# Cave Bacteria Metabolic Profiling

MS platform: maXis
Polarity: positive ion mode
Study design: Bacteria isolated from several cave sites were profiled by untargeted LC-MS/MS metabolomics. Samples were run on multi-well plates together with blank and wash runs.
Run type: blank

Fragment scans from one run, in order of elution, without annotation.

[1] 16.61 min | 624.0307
(475.9938, 4) (477.9884, 5) (540.0066, 11) (558.0167, 5) (622.0294, 100)

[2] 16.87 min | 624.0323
(477.9895, 6) (540.0053, 11) (558.0155, 6) (622.0298, 100)

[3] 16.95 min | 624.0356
(475.9912, 4) (477.9878, 9) (540.0071, 13) (558.0177, 4) (622.0293, 100)

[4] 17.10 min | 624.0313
(393.9723, 4) (477.9885, 6) (540.0048, 14) (558.0155, 6) (622.0288, 100)

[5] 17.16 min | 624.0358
(475.9911, 5) (477.9872, 6) (540.0063, 15) (558.0154, 7) (622.0297, 100)

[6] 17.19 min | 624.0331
(393.9684, 5) (475.9933, 4) (477.9880, 7) (540.0052, 14) (558.0147, 8)
(622.0291, 100)

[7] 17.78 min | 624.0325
(477.9860, 7) (540.0064, 12) (558.0178, 4) (622.0285, 100)

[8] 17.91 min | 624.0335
(477.9886, 7) (540.0061, 17) (558.0140, 5) (622.0290, 100)

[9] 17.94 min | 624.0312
(415.9668, 4) (477.9881, 8) (540.0067, 14) (558.0183, 5) (622.0303, 100)

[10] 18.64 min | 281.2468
(95.0835, 15) (99.0796, 13) (101.0841, 10) (109.0970, 16) (121.0279, 15)
(135.1134, 13) (149.0232, 100) (150.0254, 23) (151.1927, 11) (157.0657, 10)

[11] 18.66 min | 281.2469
(70.0025, 8) (91.0556, 7) (123.0801, 7) (124.0833, 7) (149.0229, 100)
(149.1320, 12) (150.0259, 27) (164.1413, 7) (182.1096, 7) (192.1851, 8)

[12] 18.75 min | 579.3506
(251.1478, 9) (301.1376, 14) (315.1407, 8) (325.9807, 8) (326.2249, 12)
(327.2290, 20) (341.2356, 8) (371.1669, 8) (493.2437, 11) (579.3510, 100)

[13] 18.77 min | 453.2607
(109.1010, 10) (118.9713, 11) (163.1342, 10) (193.1949, 10) (255.1454, 10)
(283.1716, 10) (305.1712, 9) (365.3377, 10) (409.2704, 10) (453.2611, 100)

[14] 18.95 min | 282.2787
(115.9613, 72) (121.1025, 74) (131.0847, 68) (135.1149, 69) (143.0823, 83)
(169.1020, 62) (187.1136, 90) (192.8683, 77) (199.1509, 66) (210.8840, 100)

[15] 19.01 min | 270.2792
(145.1008, 68) (149.0943, 67) (161.0955, 43) (173.0954, 70) (189.1359, 48)
(201.1676, 77) (215.1463, 43) (230.1450, 43) (258.1980, 66) (270.2762, 100)

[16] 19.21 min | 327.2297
(59.0721, 16) (136.0660, 13) (187.1525, 14) (202.8727, 13) (233.9053, 21)
(271.1664, 15) (283.2387, 13) (325.2092, 15) (325.2708, 14) (327.2311, 100)

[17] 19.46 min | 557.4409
(166.9312, 19) (184.8904, 15) (250.1879, 14) (272.1359, 15) (294.1638, 15)
(327.2222, 14) (369.1238, 17) (417.2424, 15) (486.7112, 15) (557.4369, 100)
